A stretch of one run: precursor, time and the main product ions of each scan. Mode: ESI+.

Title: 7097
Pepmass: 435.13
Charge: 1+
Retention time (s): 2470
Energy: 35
mz            intensity [%]
---------------------------
139.00        4
150.98        2
245.11        8
255.04        3
257.02        13
271.06        19
272.08        37
273.03        100
284.99        4
294.96        3
297.00        6
315.14        3
339.16        3
399.16        5
417.07        8

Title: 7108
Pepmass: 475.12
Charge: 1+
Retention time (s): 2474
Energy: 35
mz            intensity [%]
---------------------------
271.06        100
272.06        61

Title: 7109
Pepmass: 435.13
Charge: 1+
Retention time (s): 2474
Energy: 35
mz            intensity [%]
---------------------------
138.97        3
150.90        3
245.14        9
254.99        2
257.00        13
271.08        24
272.09        43
273.03        100
285.09        3
297.04        6
315.14        2
339.12        2
399.19        6
417.11        6

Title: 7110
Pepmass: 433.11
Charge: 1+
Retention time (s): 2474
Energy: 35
mz            intensity [%]
---------------------------
271.06        100

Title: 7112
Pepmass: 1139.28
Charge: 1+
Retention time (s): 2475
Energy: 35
mz            intensity [%]
---------------------------
317.08        7
337.38        34
407.21        29
411.21        9
432.37        7
434.93        10
436.99        11
438.30        17
534.98        18
543.01        30
545.12        16
576.74        100
577.43        22
776.46        43
814.41        7
815.32        13
848.89        8
850.47        33
864.81        27
867.26        10
875.00        12
909.95        14
950.15        74
969.09        14
976.33        24
984.86        18
1093.85       34
1120.08       24

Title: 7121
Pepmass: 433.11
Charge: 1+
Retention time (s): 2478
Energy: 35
mz            intensity [%]
---------------------------
271.05        100

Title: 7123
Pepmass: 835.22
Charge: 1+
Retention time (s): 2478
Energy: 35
mz            intensity [%]
---------------------------
267.24        4
273.03        6
285.11        5
291.13        5
377.14        8
391.22        24
393.16        7
401.07        6
403.21        16
409.05        25
411.13        6
419.12        11
421.09        26
437.10        4
485.22        4
503.25        9
509.13        15
527.16        32
545.04        100
563.10        27
647.15        5
663.39        5
665.01        5
681.22        21
699.09        11
709.30        11
777.12        4
816.82        3

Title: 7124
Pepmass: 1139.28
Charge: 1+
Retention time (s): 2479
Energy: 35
mz            intensity [%]
---------------------------
356.04        35
382.87        33
397.31        38
544.34        15
558.89        66
561.02        50
561.71        21
563.34        24
578.25        50
739.94        22
771.33        100
814.04        30
851.11        50
856.63        50
866.21        91
950.55        25
960.39        34
961.35        81
969.10        56
976.41        57
986.21        65
987.21        53

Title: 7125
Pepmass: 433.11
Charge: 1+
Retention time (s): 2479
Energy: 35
mz            intensity [%]
---------------------------
271.04        100
272.06        46

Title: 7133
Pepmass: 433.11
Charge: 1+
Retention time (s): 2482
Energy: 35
mz            intensity [%]
---------------------------
271.04        100

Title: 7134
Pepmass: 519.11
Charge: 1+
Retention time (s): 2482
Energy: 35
mz            intensity [%]
---------------------------
271.04        100
433.09        3
475.19        4

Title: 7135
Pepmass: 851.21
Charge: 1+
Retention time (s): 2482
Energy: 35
mz            intensity [%]
---------------------------
244.98        7
273.14        7
289.00        8
291.11        11
381.12        12
391.22        7
392.93        8
407.08        12
409.25        14
425.05        9
435.06        13
437.20        24
501.20        8
519.16        11
543.11        14
545.88        7
560.94        100
562.58        18
563.32        28
576.95        12
579.22        30
679.10        7
680.98        12
699.15        16
715.20        8
725.22        12
774.46        14
833.20        12

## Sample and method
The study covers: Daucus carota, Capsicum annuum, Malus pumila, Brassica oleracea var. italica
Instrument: LTQ-FT (Thermo Fisher Scientific)
Sample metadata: isolate: KDRI2022_SE62_KP015; organism: Fragaria x ananassa; tissue: fruit
Dataset: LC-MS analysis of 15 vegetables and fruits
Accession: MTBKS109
